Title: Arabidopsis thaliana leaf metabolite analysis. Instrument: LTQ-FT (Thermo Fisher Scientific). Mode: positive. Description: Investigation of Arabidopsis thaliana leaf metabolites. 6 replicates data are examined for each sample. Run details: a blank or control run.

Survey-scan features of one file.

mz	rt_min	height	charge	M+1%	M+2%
377.041	46.22	1.4e4	-	-	-
1106.671	46.25	8.6e3	-	-	-
1105.664	46.30	1.3e4	-	-	-
309.004	46.30	1.2e4	-	-	-
378.039	46.34	1.2e4	-	-	-
1254.536	46.42	1.4e4	-	-	-
610.294	46.42	6.3e3	-	-	-
235.178	46.43	1.8e4	-	-	-
609.263	46.46	6.4e3	-	-	-
236.185	46.49	1.1e4	-	-	-
1109.662	46.56	1.3e4	-	-	-
311.001	46.56	9.1e3	-	-	-
1127.692	46.57	1.5e4	-	-	-
1123.776	46.57	9.7e3	-	-	-
1124.778	46.62	1.2e4	-	-	-
271.188	46.63	1.9e4	-	-	-
609.290	46.63	1.4e4	-	-	-
1254.535	46.63	1.2e4	-	-	-
1123.588	46.63	6.9e3	-	-	-
945.555	46.74	1.1e4	-	-	-
377.041	46.75	1.1e4	-	-	-
379.039	46.83	9.2e3	-	-	-
1123.778	46.83	7.1e3	-	-	-
609.290	46.84	1.5e4	-	-	-
311.001	46.88	1.2e4	-	-	-
1126.635	46.88	9.3e3	-	-	-
609.264	46.92	8.8e3	-	-	-
1123.584	46.92	7.8e3	-	-	-
236.184	46.94	2.0e4	-	-	-
376.041	46.95	1.3e4	-	-	-
810.934	47.03	1.0e4	-	-	-
821.405	47.06	1.3e4	-	-	-
376.042	47.12	9.5e3	-	-	-
1121.641	47.15	1.1e4	-	-	-
377.041	47.23	1.1e4	-	-	-
271.188	47.27	1.7e4	-	-	-
1105.668	47.32	1.4e4	-	-	-
307.996	47.38	8.3e3	-	-	-
1253.531	47.39	1.3e4	-	-	-
821.405	47.39	1.1e4	-	-	-
